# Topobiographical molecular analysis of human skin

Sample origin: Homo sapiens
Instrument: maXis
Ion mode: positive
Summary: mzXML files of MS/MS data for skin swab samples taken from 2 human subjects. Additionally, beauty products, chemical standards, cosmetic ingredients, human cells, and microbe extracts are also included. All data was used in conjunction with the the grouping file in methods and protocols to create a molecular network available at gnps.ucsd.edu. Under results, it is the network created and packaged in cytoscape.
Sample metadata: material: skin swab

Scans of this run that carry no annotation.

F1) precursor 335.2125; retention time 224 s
mass: 94.0376; 105.0311; 121.0667; 123.0789; 136.0848; 142.0804; 149.0592; 150.0628; 151.0752; 192.0901; 205.0469; 230.1127; 237.2278; 240.0166; 273.1515; 295.2024; 296.1802; 315.2714
relative abundance: 35; 59; 33; 40; 32; 35; 100; 46; 33; 44; 35; 43; 35; 32; 43; 44; 38; 35

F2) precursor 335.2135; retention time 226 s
mass: 105.0358; 107.0889; 117.0037; 121.1018; 133.0633; 145.1006; 149.0574; 150.0623; 154.0716; 160.9914; 163.1049; 206.1104; 223.1685; 247.1165; 257.0954; 295.0796; 319.1990; 333.1689
relative abundance: 57; 40; 43; 36; 41; 40; 95; 100; 36; 36; 38; 43; 40; 38; 43; 43; 41; 86

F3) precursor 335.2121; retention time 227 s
mass: 96.0224; 105.0308; 149.0587; 150.0620; 200.1462; 206.1047; 208.0962; 221.0971; 228.0815; 235.1257; 237.0932; 237.1851; 252.1050; 273.1583; 298.0724; 303.0811; 333.0986; 333.1656
relative abundance: 38; 49; 100; 100; 35; 52; 52; 37; 51; 37; 44; 38; 38; 37; 38; 43; 64; 59

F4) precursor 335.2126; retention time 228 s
mass: 105.0340; 125.0946; 149.0590; 150.0616; 172.1189; 181.0167; 191.0665; 192.0793; 251.0927; 256.0795; 267.1029; 277.1457; 281.0888; 282.2067; 284.1674; 294.1583; 322.2686; 333.1680
relative abundance: 61; 21; 100; 93; 22; 22; 25; 26; 24; 21; 23; 28; 21; 21; 21; 26; 24; 29

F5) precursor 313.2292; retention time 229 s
mass: 103.0577; 105.0329; 149.0198; 149.0599; 150.0644; 189.1242; 193.1585; 199.1310; 209.1214; 210.1199; 217.1650; 222.1480; 254.1607; 263.1177; 277.1845; 294.2026; 296.1918; 311.1932
relative abundance: 9; 25; 10; 100; 17; 10; 11; 8; 14; 13; 8; 8; 8; 8; 14; 11; 12; 17

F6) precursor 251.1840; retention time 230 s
mass: 122.0555; 128.0653; 155.0975; 164.0713; 171.1109; 175.0738; 193.9106; 196.0707; 219.0825; 228.7937; 231.1154; 233.1492; 235.1684; 249.1502
relative abundance: 59; 65; 56; 59; 79; 65; 56; 91; 71; 59; 74; 65; 56; 100

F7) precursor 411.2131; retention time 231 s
mass: 105.0336; 160.9908; 178.9998; 214.0744; 215.0187; 217.0836; 218.0868; 219.0894; 223.0289; 223.0800; 224.0828; 232.0835; 235.0940; 269.0374; 287.0472; 305.0606; 311.1232; 312.1249
relative abundance: 2; 3; 2; 2; 2; 100; 12; 2; 1; 12; 4; 4; 2; 2; 1; 2; 7; 3

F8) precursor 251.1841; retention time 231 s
mass: 105.0324; 116.9973; 123.0746; 127.1130; 135.0778; 139.1087; 153.1253; 153.8594; 179.1994; 211.0205; 215.0195; 221.1533; 223.0794; 233.1086; 233.1480; 235.0616; 247.0915; 249.1452
relative abundance: 20; 18; 21; 18; 18; 18; 20; 20; 23; 19; 20; 18; 20; 21; 66; 24; 17; 100

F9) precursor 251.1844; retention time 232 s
mass: 105.0343; 109.0670; 121.0995; 178.9971; 193.1222; 195.0945; 205.0355; 209.1156; 211.1331; 212.0587; 219.0941; 227.1005; 231.1031; 233.1504; 235.0554; 236.0686; 241.1207; 249.1451
relative abundance: 44; 52; 46; 41; 43; 39; 39; 50; 46; 48; 41; 41; 43; 57; 43; 48; 52; 100

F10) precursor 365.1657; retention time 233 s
mass: 107.0868; 117.0037; 127.0749; 133.0220; 137.0981; 167.0744; 171.1082; 193.1222; 206.0961; 210.0857; 232.0788; 244.0939; 247.1227; 266.0834; 269.1213; 330.1617; 363.1730; 363.2093
relative abundance: 48; 46; 41; 41; 43; 44; 43; 44; 41; 44; 41; 44; 41; 46; 52; 70; 100; 67

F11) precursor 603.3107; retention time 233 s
mass: 199.0722; 221.1422; 236.0870; 247.1321; 261.1090; 262.1112; 267.0735; 270.8430; 307.1619; 338.1067; 341.9528; 355.2124; 365.1353; 366.1375; 367.1474; 378.1339; 382.1657; 486.1577
relative abundance: 4; 4; 4; 4; 17; 5; 4; 4; 4; 4; 4; 4; 100; 21; 7; 4; 4; 4

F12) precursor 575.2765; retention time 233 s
mass: 179.0424; 187.1156; 197.0077; 215.0184; 248.2931; 261.1094; 262.1140; 295.2538; 337.1052; 338.1110; 339.1105; 339.2117; 340.0678; 365.1362; 366.1326; 464.6773; 503.7852; 528.9864
relative abundance: 4; 4; 7; 4; 5; 43; 9; 4; 100; 30; 6; 4; 6; 9; 6; 4; 4; 5

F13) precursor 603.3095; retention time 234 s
mass: 102.0669; 143.1062; 255.1607; 261.1073; 264.1474; 269.1162; 313.1393; 365.1385; 365.2018; 366.1375; 367.1509; 369.1674; 377.1835; 387.1455; 389.2572; 391.2329; 502.4027; 535.2057
relative abundance: 6; 10; 6; 37; 6; 5; 5; 100; 5; 20; 11; 5; 5; 12; 7; 6; 7; 6

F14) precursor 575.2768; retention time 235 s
mass: 95.0449; 143.1085; 213.0908; 216.1434; 233.0813; 246.2171; 259.1078; 261.1068; 267.1646; 276.1734; 295.0982; 317.1596; 336.1779; 337.1049; 338.1067; 339.1068; 365.1334; 559.3549
relative abundance: 8; 8; 8; 7; 7; 8; 7; 41; 8; 12; 7; 7; 10; 100; 29; 8; 23; 11

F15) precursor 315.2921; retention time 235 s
mass: 105.0339; 149.0603; 212.2008; 213.2033
relative abundance: 3; 12; 100; 13

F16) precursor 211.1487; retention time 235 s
mass: 105.0126; 105.0342; 109.1024; 123.0449; 125.0589; 125.0969; 136.1197; 149.0600; 150.0615; 153.1228; 155.1409; 162.0628; 165.1293; 169.1217; 190.0947; 198.0803; 209.1099; 209.1559
relative abundance: 21; 58; 19; 20; 16; 20; 16; 100; 17; 16; 19; 17; 16; 23; 16; 18; 17; 18

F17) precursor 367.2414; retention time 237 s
mass: 153.0958; 177.1188; 206.0676; 208.1191; 215.0195; 221.0882; 237.0810; 241.0992; 243.0916; 266.1386; 269.0757; 270.1694; 287.1953; 289.1293; 316.1937; 365.1375; 365.1948; 365.6725
relative abundance: 4; 4; 4; 4; 4; 5; 5; 5; 6; 4; 4; 5; 4; 4; 4; 100; 10; 5

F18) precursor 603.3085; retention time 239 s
mass: 104.0673; 105.0350; 112.9847; 178.9978; 261.1104; 262.1105; 279.1219; 359.0714; 363.1770; 365.1347; 365.2013; 366.1389; 367.0820; 367.2103; 427.6919; 484.1474; 549.3046; 601.2634
relative abundance: 4; 4; 4; 6; 27; 7; 4; 4; 4; 100; 4; 24; 7; 6; 4; 4; 4; 4

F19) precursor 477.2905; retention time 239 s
mass: 98.9494; 105.0335; 106.0362; 117.0926; 133.0564; 163.0757; 164.0784; 229.1486; 239.1267; 240.0783; 240.1297; 246.7758; 252.1308; 261.1090; 269.1402; 361.2108; 443.1128; 455.0920
relative abundance: 2; 77; 7; 4; 2; 100; 19; 2; 46; 2; 10; 2; 2; 13; 3; 2; 3; 2

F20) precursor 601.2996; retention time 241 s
mass: 127.0771; 146.9757; 173.0801; 215.1564; 261.1058; 262.1171; 320.6819; 340.1241; 363.1751; 365.1352; 366.1382; 391.7166; 407.1721; 420.2490; 423.1566; 498.1687; 521.0771; 563.2551
relative abundance: 5; 6; 7; 5; 24; 8; 5; 6; 6; 100; 15; 5; 6; 6; 5; 5; 5; 7

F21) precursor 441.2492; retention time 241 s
mass: 115.0803; 142.1231; 164.0686; 165.0889; 209.0782; 241.1485; 242.1221; 271.0655; 274.1877; 289.1658; 304.0336; 325.1266; 337.1676; 356.1423; 358.0699; 438.2907; 439.2007; 439.2148
relative abundance: 65; 65; 71; 68; 68; 71; 65; 74; 65; 65; 68; 65; 71; 68; 68; 94; 94; 100

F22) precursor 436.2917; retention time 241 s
mass: 101.0597; 111.0460; 155.0708; 173.0827; 211.0927; 217.1053; 231.1180; 245.1332; 265.1339; 302.0572; 383.2163; 389.1839; 390.1794; 401.2154; 402.2144; 403.1401; 433.2048; 434.2099
relative abundance: 7; 14; 30; 11; 8; 17; 12; 11; 8; 8; 8; 22; 10; 17; 9; 8; 100; 86

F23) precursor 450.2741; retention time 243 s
mass: 102.0448; 105.0310; 111.0418; 113.0597; 127.0754; 155.0712; 163.0743; 173.0827; 201.0323; 236.0816; 245.0951; 261.1023; 296.1016; 311.1718; 413.2131; 421.2686; 433.2057; 434.2094
relative abundance: 6; 9; 10; 12; 10; 15; 8; 9; 6; 6; 6; 8; 6; 6; 14; 6; 100; 17

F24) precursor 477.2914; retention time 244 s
mass: 91.0575; 105.0338; 106.0366; 109.0645; 117.0899; 157.0897; 163.0747; 164.0802; 165.0845; 209.0551; 225.1539; 227.1283; 239.1263; 240.1311; 241.1319; 261.1133; 262.1076; 355.1747
relative abundance: 3; 40; 4; 3; 21; 3; 100; 15; 5; 3; 3; 4; 84; 9; 4; 4; 3; 3

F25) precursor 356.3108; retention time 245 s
mass: 122.9591; 123.1156; 135.0799; 137.1026; 142.0755; 163.0778; 197.0808; 209.1614; 216.1110; 241.1082; 244.0999; 247.0881; 258.0968; 299.1027; 322.2114; 346.0163; 353.2262; 354.2308
relative abundance: 36; 49; 30; 33; 34; 35; 35; 36; 28; 29; 34; 29; 100; 30; 30; 36; 36; 76

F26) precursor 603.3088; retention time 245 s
mass: 123.0414; 146.0936; 209.0550; 211.1185; 221.0880; 236.1234; 261.1086; 262.1122; 293.1833; 296.1048; 342.4012; 351.1841; 363.1757; 365.1348; 366.1399; 369.2029; 404.2425; 479.1811
relative abundance: 5; 4; 4; 5; 4; 4; 22; 10; 5; 4; 4; 4; 4; 100; 28; 4; 4; 4

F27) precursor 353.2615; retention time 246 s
mass: 95.0486; 129.0503; 136.1126; 177.1265; 195.1083; 209.1189; 214.0349; 235.1376; 259.0916; 267.1318; 286.1312; 289.1105; 294.2090; 309.2071; 333.1633; 335.1737; 351.1751; 351.2114
relative abundance: 42; 36; 38; 34; 41; 38; 38; 69; 41; 45; 36; 41; 36; 34; 34; 38; 61; 100

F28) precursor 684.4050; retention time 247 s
mass: 111.0427; 155.0710; 173.0788; 217.1100; 261.1343; 351.1839; 353.2299; 354.2329; 366.1412; 433.2071; 435.2099; 509.3204; 539.2798; 540.2757; 561.2620; 649.3082; 650.3098; 667.3223
relative abundance: 10; 18; 24; 18; 8; 8; 100; 23; 11; 29; 8; 8; 8; 8; 10; 16; 11; 8

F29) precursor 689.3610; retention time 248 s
mass: 123.0458; 137.0560; 157.1021; 217.1148; 243.0510; 278.1393; 302.9146; 309.1721; 313.2550; 335.2024; 352.2280; 364.1680; 365.1300; 375.1816; 455.2656; 458.2019; 486.6528; 552.3321
relative abundance: 53; 44; 45; 45; 45; 45; 45; 47; 49; 47; 53; 45; 100; 47; 75; 51; 51; 45

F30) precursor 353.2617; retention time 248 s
mass: 91.0518; 113.0691; 147.0841; 151.0996; 157.1032; 163.0387; 164.1042; 167.1055; 175.1120; 195.1472; 199.0748; 207.1448; 211.1388; 216.0877; 307.1826; 310.1063; 317.2077; 351.2129
relative abundance: 29; 29; 35; 34; 28; 29; 28; 45; 30; 28; 32; 32; 32; 37; 33; 30; 38; 100

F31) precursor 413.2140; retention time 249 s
mass: 115.0546; 127.0770; 132.0536; 147.0817; 151.1142; 161.0871; 164.0787; 175.1101; 185.1130; 209.1157; 227.1722; 233.1417; 247.1663; 294.0385; 297.1685; 310.1343; 369.2003; 375.2144
relative abundance: 50; 50; 46; 44; 50; 63; 48; 96; 100; 44; 54; 48; 46; 50; 46; 48; 46; 46

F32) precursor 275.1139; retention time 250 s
mass: 107.0806; 134.0674; 135.0800; 138.9902; 145.1110; 157.0174; 160.9635; 163.1096; 173.0930; 191.1024; 195.9062; 211.0608; 213.9186; 220.9816; 226.0170; 232.1076; 233.0659; 245.0701
relative abundance: 37; 43; 48; 42; 42; 45; 37; 100; 40; 52; 37; 37; 37; 42; 43; 40; 42; 42

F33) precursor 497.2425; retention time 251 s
mass: 129.0729; 184.0871; 205.1066; 259.0934; 261.1084; 262.1129; 268.1728; 301.1420; 307.1548; 337.1077; 378.1956; 385.1136; 437.1853; 453.1723; 473.2628; 479.2805; 481.2945; 495.2391
relative abundance: 9; 7; 7; 11; 100; 10; 7; 7; 7; 9; 8; 7; 8; 7; 7; 7; 9; 13

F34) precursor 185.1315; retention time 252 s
mass: 85.0634; 90.9589; 93.0760; 95.0933; 97.9648; 111.1182; 116.9907; 123.0765; 127.0770; 133.0976; 138.1286; 140.0518; 145.9313; 153.0539; 159.0646; 179.0849; 181.9488; 183.1495
relative abundance: 68; 56; 56; 68; 59; 100; 56; 68; 59; 62; 71; 59; 74; 71; 76; 62; 59; 74

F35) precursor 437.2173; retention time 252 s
mass: 103.0636; 105.0683; 109.0628; 111.0758; 125.0974; 129.0707; 210.1009; 233.1934; 237.0624; 317.1274; 317.1818; 377.1562; 378.1581; 379.1645; 419.2060; 421.2521; 435.2374; 435.2724
relative abundance: 12; 13; 11; 12; 12; 12; 12; 12; 13; 28; 11; 100; 12; 12; 11; 12; 20; 27

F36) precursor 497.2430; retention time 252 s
mass: 109.0317; 117.0702; 125.0967; 145.0488; 149.0584; 259.0928; 260.0971; 261.1089; 262.1143; 287.1951; 295.1567; 335.2025; 337.1094; 394.2825; 437.1765; 461.3197; 477.3463; 495.2495
relative abundance: 10; 10; 15; 11; 18; 20; 16; 100; 33; 10; 15; 10; 16; 10; 23; 12; 10; 23

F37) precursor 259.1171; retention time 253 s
mass: 81.9654; 105.0327; 106.0338; 106.0912; 117.0918; 123.1158; 136.0639; 140.0400; 145.0224; 164.0777; 187.1454; 207.1191; 212.0991; 212.2005; 217.0806; 224.0901; 229.1034; 257.2451
relative abundance: 27; 24; 24; 33; 23; 24; 23; 27; 24; 100; 23; 24; 23; 26; 28; 23; 30; 37

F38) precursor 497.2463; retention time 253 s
mass: 97.0636; 99.0423; 118.0707; 129.0684; 147.0793; 158.1031; 169.0906; 183.1387; 239.1456; 259.0942; 260.0940; 261.1101; 305.2099; 317.0248; 329.1002; 380.6588; 410.1969; 437.1685
relative abundance: 7; 8; 7; 7; 11; 7; 7; 7; 8; 82; 43; 100; 8; 7; 7; 7; 7; 12

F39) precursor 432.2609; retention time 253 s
mass: 125.0948; 171.1014; 227.1277; 227.1693; 228.1327; 235.1341; 239.1204; 245.1381; 246.1412; 258.1452; 295.1547; 296.1544; 355.1897; 377.2354; 397.2201; 398.2302; 415.2309; 416.2406
relative abundance: 13; 18; 86; 11; 15; 25; 14; 100; 16; 9; 17; 20; 11; 12; 26; 10; 71; 10

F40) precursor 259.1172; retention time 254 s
mass: 99.0087; 103.0757; 143.1060; 144.0614; 164.0805; 165.0965; 189.0953; 193.1221; 198.1222; 205.1237; 216.0263; 217.0855; 218.0916; 223.1327; 232.0804; 242.1220; 246.7507; 250.7239
relative abundance: 43; 43; 89; 62; 100; 68; 47; 49; 49; 49; 47; 43; 47; 43; 43; 43; 68; 53

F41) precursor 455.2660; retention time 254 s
mass: 143.0894; 153.0563; 161.1275; 175.0948; 189.0406; 189.0898; 194.0793; 239.1248; 240.1315; 261.1086; 266.1578; 268.1533; 273.1186; 285.1231; 325.1803; 348.6771; 366.2161; 452.2675
relative abundance: 8; 8; 9; 8; 9; 7; 8; 100; 10; 12; 8; 8; 8; 7; 8; 8; 7; 7

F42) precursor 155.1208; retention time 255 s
mass: 93.0693; 95.0564; 95.0873; 99.0463; 105.0362; 105.0696; 107.0872; 109.0649; 109.1012; 110.1045; 113.0574; 119.0879; 125.0989; 136.9959; 137.0941; 139.0196; 147.0311; 153.1154
relative abundance: 7; 6; 9; 12; 7; 6; 7; 8; 100; 12; 11; 7; 7; 6; 35; 6; 6; 6

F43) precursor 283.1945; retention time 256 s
mass: 105.0648; 107.0492; 108.0522; 109.0669; 119.0492; 123.1186; 133.0655; 143.1464; 147.0805; 159.1222; 187.0828; 189.1273; 190.1348; 239.0011; 240.2260; 247.1761; 265.1078; 268.1532
relative abundance: 3; 100; 13; 2; 2; 3; 16; 3; 11; 3; 3; 27; 6; 3; 4; 3; 3; 4

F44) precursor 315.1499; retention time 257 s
mass: 97.0655; 105.0329; 106.0348; 107.0481; 107.0867; 138.1265; 141.0937; 149.0587; 150.0610; 203.0642; 236.0837; 241.1545; 251.0986; 255.1572; 278.2249; 295.1954; 306.0440; 313.2198
relative abundance: 8; 50; 8; 7; 7; 7; 7; 100; 11; 8; 10; 7; 8; 8; 8; 9; 10; 7

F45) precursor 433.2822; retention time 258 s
mass: 97.1004; 127.0793; 161.0620; 171.1050; 189.1184; 203.1040; 227.1289; 228.1303; 233.1874; 245.1383; 295.1443; 371.1870; 397.2222; 398.2230; 415.2326; 416.2357; 417.2307; 431.2397
relative abundance: 9; 6; 6; 9; 8; 6; 74; 17; 6; 44; 7; 7; 54; 10; 100; 29; 9; 14

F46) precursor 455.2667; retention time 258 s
mass: 107.0477; 149.0560; 167.1467; 194.0738; 225.1510; 227.0375; 229.1305; 261.1069; 275.1663; 309.1793; 347.1343; 380.2478; 417.2692; 434.1720; 439.1996; 449.8685; 452.2683; 453.2225
relative abundance: 47; 45; 50; 43; 52; 45; 45; 100; 52; 45; 48; 45; 48; 43; 48; 43; 43; 69

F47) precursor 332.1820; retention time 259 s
mass: 105.0330; 109.1023; 127.0731; 149.0245; 149.0596; 150.0635; 171.1029; 189.0862; 211.8531; 238.7953; 238.9889; 270.1533; 296.2042; 299.0596; 314.2667; 315.1199; 323.1970; 330.2648
relative abundance: 15; 5; 8; 5; 100; 16; 7; 7; 4; 4; 4; 5; 9; 7; 8; 17; 5; 7

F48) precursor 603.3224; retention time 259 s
mass: 177.0790; 197.1132; 211.0724; 251.0452; 259.0949; 261.1096; 334.1732; 337.0992; 364.1889; 365.1351; 366.1392; 419.2550; 458.1383; 458.3080; 500.1899; 585.5386; 589.3535; 601.3009
relative abundance: 5; 6; 6; 6; 7; 24; 6; 7; 6; 100; 21; 6; 6; 7; 7; 7; 6; 6

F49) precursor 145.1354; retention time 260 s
mass: 96.9285; 99.0782; 100.0778; 103.0749; 104.0085; 104.0794; 107.0847; 109.1002; 115.0746; 117.0914; 118.0986; 119.0948; 120.0319; 123.0414; 125.0989; 127.1118; 128.1169; 143.0823
relative abundance: 9; 7; 7; 100; 7; 13; 8; 26; 15; 68; 7; 11; 7; 10; 9; 13; 10; 7

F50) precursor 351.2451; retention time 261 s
mass: 119.0644; 120.0776; 139.1145; 151.0801; 164.9969; 168.1379; 169.0001; 183.0956; 185.0460; 201.0407; 214.0699; 242.1159; 285.1030; 311.2033; 331.2137; 349.1574; 349.1971; 349.3717
relative abundance: 18; 21; 18; 19; 18; 21; 20; 18; 18; 18; 24; 22; 18; 21; 19; 28; 100; 19

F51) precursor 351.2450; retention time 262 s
mass: 133.0036; 141.0937; 157.1096; 161.1376; 183.0983; 225.0733; 231.0909; 231.1423; 234.0899; 247.0756; 256.1969; 267.0993; 267.1253; 290.2322; 304.1617; 313.1987; 317.1983; 349.1989
relative abundance: 25; 25; 31; 27; 25; 27; 26; 28; 26; 31; 27; 26; 31; 28; 29; 28; 27; 100

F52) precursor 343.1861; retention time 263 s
mass: 105.0334; 116.0763; 137.0970; 163.0763; 164.0791; 171.0992; 191.1047; 211.1304; 212.1367; 221.1235; 246.1982; 259.1236; 291.1951; 293.2095; 305.1740; 307.2230; 309.2019; 311.3225
relative abundance: 41; 6; 5; 100; 14; 8; 7; 9; 7; 10; 6; 6; 13; 13; 10; 6; 9; 6

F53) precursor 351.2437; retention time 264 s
mass: 109.0628; 129.0720; 133.0839; 138.0986; 141.0276; 141.0914; 157.0473; 201.0774; 209.1180; 235.1377; 260.1297; 268.1500; 275.1168; 278.2124; 299.1441; 314.1461; 349.1587; 349.1910
relative abundance: 26; 27; 32; 30; 35; 40; 27; 41; 26; 37; 29; 32; 32; 30; 27; 27; 55; 100

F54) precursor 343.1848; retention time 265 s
mass: 105.0329; 106.0379; 109.1023; 157.0648; 163.0753; 164.0789; 165.0804; 181.0914; 183.1360; 211.1325; 268.1565; 282.9016; 289.1780; 291.1985; 311.2190; 323.1803; 327.2175; 329.2259
relative abundance: 33; 6; 10; 6; 100; 13; 8; 6; 5; 12; 5; 6; 8; 7; 26; 6; 6; 8

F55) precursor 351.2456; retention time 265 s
mass: 97.0010; 105.0738; 119.0840; 125.0634; 126.0593; 133.0862; 155.1123; 182.1150; 207.1077; 211.0621; 213.1691; 234.1236; 252.1175; 269.1767; 285.1837; 317.1241; 317.1666; 349.2044
relative abundance: 47; 45; 49; 45; 49; 47; 49; 45; 55; 47; 45; 47; 47; 57; 55; 49; 62; 100

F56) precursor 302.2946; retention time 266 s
mass: 106.0646; 183.1752; 200.2006; 206.0361; 223.2160; 234.2209; 236.2402; 237.2385; 238.2518; 249.2242; 250.2009; 251.2015; 264.2314; 266.2457; 267.2495; 284.2593; 285.2576; 296.1393
relative abundance: 8; 12; 15; 7; 7; 10; 14; 11; 7; 14; 7; 8; 17; 100; 33; 18; 12; 8

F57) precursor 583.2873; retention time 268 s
mass: 102.0667; 131.0890; 133.0851; 155.1000; 167.1082; 177.1107; 188.0987; 199.1227; 203.1324; 221.1355; 230.1671; 246.1266; 309.1584; 337.1031; 445.2332; 531.3257; 580.3493; 581.3654
relative abundance: 44; 46; 100; 44; 49; 58; 44; 44; 46; 58; 46; 44; 46; 44; 54; 44; 51; 66

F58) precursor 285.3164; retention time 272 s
mass: 107.0374; 109.1002; 113.0543; 122.9025; 153.0243; 199.0608; 203.1776; 211.0665; 219.1940; 229.0792; 240.2338; 241.2372; 247.2163; 248.1738; 251.2026; 253.1065; 267.0246; 276.1004
relative abundance: 13; 13; 16; 13; 15; 15; 14; 15; 16; 13; 100; 39; 16; 15; 15; 13; 15; 15

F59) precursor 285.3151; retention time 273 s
mass: 103.0737; 104.0733; 105.0737; 106.0874; 113.0628; 121.1062; 145.0056; 191.1240; 195.1833; 209.0781; 211.0406; 240.2354; 241.2325; 249.1774; 257.9791; 263.0851; 267.1892; 270.2771
relative abundance: 20; 16; 16; 33; 15; 16; 16; 22; 16; 22; 19; 100; 56; 16; 19; 17; 16; 18

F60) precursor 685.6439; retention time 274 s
mass: 183.1758; 240.2320; 241.2352; 242.2370; 343.2956; 344.2981; 345.3000; 365.2774
relative abundance: 3; 100; 20; 2; 65; 13; 2; 1

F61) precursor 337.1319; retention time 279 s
mass: 123.0811; 135.0846; 144.9530; 172.9492; 179.0662; 194.1042; 219.1116; 219.1352; 221.9610; 233.1175; 237.0960; 278.1179; 283.0654; 317.2053; 318.2048; 335.1042; 335.1795; 335.2182
relative abundance: 7; 7; 6; 6; 6; 6; 7; 6; 7; 7; 7; 7; 8; 9; 8; 8; 29; 100

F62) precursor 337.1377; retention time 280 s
mass: 121.1016; 137.9957; 139.0769; 176.1461; 181.1181; 184.1059; 187.1454; 191.0772; 197.1019; 202.1049; 224.2061; 249.1552; 277.1818; 319.1560; 332.1732; 335.1803; 335.2181
relative abundance: 17; 16; 16; 15; 14; 16; 14; 14; 15; 16; 17; 14; 17; 17; 14; 38; 100

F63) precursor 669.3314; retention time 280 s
mass: 89.0574; 102.0648; 209.1327; 221.1353; 302.9250; 324.7035; 333.0072; 336.8681; 338.1173; 354.2272; 374.2078; 375.2201; 461.3355; 496.1954; 515.2563; 515.3195; 651.5545; 667.3721
relative abundance: 57; 57; 59; 100; 70; 57; 61; 59; 72; 57; 74; 59; 63; 61; 57; 59; 65; 74

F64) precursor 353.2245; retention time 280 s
mass: 121.0075; 145.0703; 151.1094; 155.1048; 163.1529; 173.1166; 182.9960; 195.0639; 209.1499; 221.1560; 227.0524; 295.0451; 302.0673; 313.0263; 316.2058; 344.2469; 351.1794; 351.2153
relative abundance: 44; 40; 40; 48; 54; 40; 50; 38; 54; 40; 40; 48; 40; 40; 54; 54; 83; 100

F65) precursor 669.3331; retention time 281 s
mass: 124.0780; 131.0841; 133.0865; 168.1095; 177.1133; 185.1235; 199.1281; 227.1409; 245.0950; 256.1619; 257.0696; 258.1163; 302.1779; 309.1477; 365.1343; 429.1921; 480.5401; 577.0466
relative abundance: 34; 48; 100; 49; 62; 44; 33; 43; 44; 33; 51; 36; 33; 44; 43; 35; 33; 33

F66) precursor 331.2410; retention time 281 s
mass: 105.0341; 114.9992; 125.0975; 137.1352; 148.8084; 149.0602; 150.0624; 153.0882; 171.1017; 185.1178; 189.1102; 197.1177; 209.1222; 223.0940; 258.1930; 263.0843; 279.1932; 293.2090
relative abundance: 37; 8; 9; 10; 8; 100; 19; 13; 12; 8; 12; 8; 8; 8; 8; 8; 9; 14

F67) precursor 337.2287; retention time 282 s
mass: 110.9773; 122.0685; 139.0441; 152.0739; 154.1232; 167.0747; 197.0684; 209.0234; 209.1122; 234.1173; 255.0747; 294.0112; 295.3628; 301.2109; 311.0594; 314.0473; 329.6631; 335.2209
relative abundance: 23; 22; 24; 23; 29; 28; 24; 22; 26; 27; 29; 23; 22; 23; 41; 23; 30; 100

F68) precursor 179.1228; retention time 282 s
mass: 91.0556; 95.0836; 103.0541; 105.0316; 107.0374; 107.0662; 109.0234; 117.0725; 120.9573; 123.0429; 133.0403; 133.0632; 133.1022; 154.0394; 161.0951; 164.0864; 169.1035; 173.0748
relative abundance: 12; 12; 12; 18; 13; 19; 13; 22; 12; 96; 17; 23; 12; 12; 100; 14; 12; 13

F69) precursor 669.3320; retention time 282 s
mass: 89.0424; 95.0461; 126.0525; 156.0944; 185.1353; 193.1387; 199.1198; 221.1324; 223.1564; 227.1380; 265.8109; 321.1662; 353.2102; 405.1466; 449.7672; 493.1310; 509.8052; 528.2592
relative abundance: 77; 86; 74; 71; 100; 71; 71; 71; 71; 100; 71; 71; 80; 74; 77; 71; 71; 89

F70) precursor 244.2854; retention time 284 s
mass: 89.0255; 107.0847; 119.0536; 123.1142; 125.0989; 128.9848; 145.0862; 155.0627; 161.1351; 168.0631; 169.0130; 192.0460; 201.0633; 205.0639; 211.0734; 219.0764; 219.0999; 226.2712
relative abundance: 72; 52; 65; 52; 62; 58; 62; 50; 70; 47; 65; 60; 58; 100; 62; 52; 52; 52

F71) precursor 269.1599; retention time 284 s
mass: 117.0681; 119.0883; 123.0789; 151.1143; 154.9637; 167.0824; 182.1203; 193.1165; 207.1792; 209.0062; 217.1588; 217.2144; 235.1132; 239.1118; 260.1681; 265.0528; 267.0992; 267.1593
relative abundance: 34; 41; 53; 36; 39; 39; 51; 34; 34; 34; 32; 34; 53; 39; 37; 39; 34; 100

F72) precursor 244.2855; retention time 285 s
mass: 89.0199; 97.9904; 105.0717; 115.9821; 117.0208; 117.0918; 128.0741; 145.0804; 155.0692; 161.0630; 183.0553; 189.0461; 191.0470; 192.0597; 201.1422; 204.1111; 210.0894; 213.0732
relative abundance: 39; 35; 37; 51; 39; 35; 37; 100; 37; 40; 49; 56; 37; 37; 39; 37; 49; 44

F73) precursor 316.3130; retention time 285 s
mass: 105.0331; 117.0079; 123.0801; 125.0966; 149.0592; 149.1021; 150.0620; 175.0869; 183.1044; 204.0089; 208.0501; 263.2409; 279.1952; 280.2633; 281.2642; 282.2711; 298.2677; 299.2816
relative abundance: 26; 7; 6; 7; 100; 6; 17; 6; 6; 6; 7; 7; 6; 17; 8; 6; 13; 8

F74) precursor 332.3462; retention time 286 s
mass: 105.0332; 106.0338; 110.0973; 125.0967; 137.1316; 141.0933; 149.0596; 150.0627; 153.0514; 158.0831; 165.1246; 205.0878; 235.1194; 246.1234; 277.2128; 279.1650; 279.2252; 304.1167
relative abundance: 37; 6; 8; 7; 7; 6; 100; 17; 6; 6; 6; 6; 7; 6; 6; 6; 9; 7
